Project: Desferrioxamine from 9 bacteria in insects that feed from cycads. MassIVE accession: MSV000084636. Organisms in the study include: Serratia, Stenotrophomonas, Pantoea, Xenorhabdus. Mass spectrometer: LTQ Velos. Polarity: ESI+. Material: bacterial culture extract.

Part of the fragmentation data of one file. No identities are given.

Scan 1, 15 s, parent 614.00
<MZ>414.044 454.012 468.014 495.977 497.028 513.951 554.043 579.021 596.050 597.038</MZ>
<intensity>84.5 18.7 13.8 100.0 21.5 21.2 11.8 18.9 23.7 82.1</intensity>

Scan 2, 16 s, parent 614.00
<MZ>414.043 454.009 468.010 495.976 497.026 513.950 554.040 579.019 596.048 597.036</MZ>
<intensity>84.5 18.8 13.8 100.0 21.6 21.1 11.9 18.9 23.7 82.2</intensity>

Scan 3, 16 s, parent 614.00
<MZ>414.049 454.013 468.012 495.978 497.029 513.979 554.044 579.022 596.050 597.040</MZ>
<intensity>84.0 18.9 13.8 100.0 21.7 22.1 11.9 18.8 23.8 82.2</intensity>

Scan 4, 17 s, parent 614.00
<MZ>414.050 454.012 468.012 495.979 497.029 513.978 554.045 579.022 596.050 597.041</MZ>
<intensity>83.9 18.9 13.7 100.0 21.7 22.1 11.9 18.8 23.9 82.0</intensity>

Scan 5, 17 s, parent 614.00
<MZ>414.050 454.012 468.012 495.978 497.029 513.952 554.043 579.022 596.051 597.040</MZ>
<intensity>84.1 18.9 13.8 100.0 21.7 21.0 12.0 18.8 24.0 82.3</intensity>

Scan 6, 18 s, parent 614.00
<MZ>414.047 454.013 468.015 495.978 497.030 513.951 554.045 579.022 596.051 597.040</MZ>
<intensity>84.5 18.8 13.8 100.0 21.7 21.1 11.9 18.8 24.0 82.0</intensity>

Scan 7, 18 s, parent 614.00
<MZ>414.052 454.015 468.015 495.980 497.031 513.951 554.043 579.023 596.051 597.042</MZ>
<intensity>84.3 18.9 13.8 100.0 21.8 21.2 11.9 18.8 24.0 82.2</intensity>

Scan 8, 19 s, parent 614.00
<MZ>414.052 454.016 468.016 495.981 497.031 513.978 554.039 579.023 596.054 597.010</MZ>
<intensity>84.5 18.9 13.9 100.0 21.8 22.2 12.0 18.8 24.1 77.4</intensity>

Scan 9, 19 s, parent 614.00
<MZ>414.047 454.016 468.016 495.980 497.030 513.979 554.046 579.021 596.053 597.010</MZ>
<intensity>84.6 18.8 13.9 100.0 21.7 22.1 11.9 18.7 24.1 77.2</intensity>

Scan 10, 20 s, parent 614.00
<MZ>414.052 454.017 468.018 495.982 497.032 513.981 554.049 579.024 596.055 597.012</MZ>
<intensity>84.1 18.9 13.8 100.0 21.7 22.1 11.9 18.7 23.9 77.2</intensity>
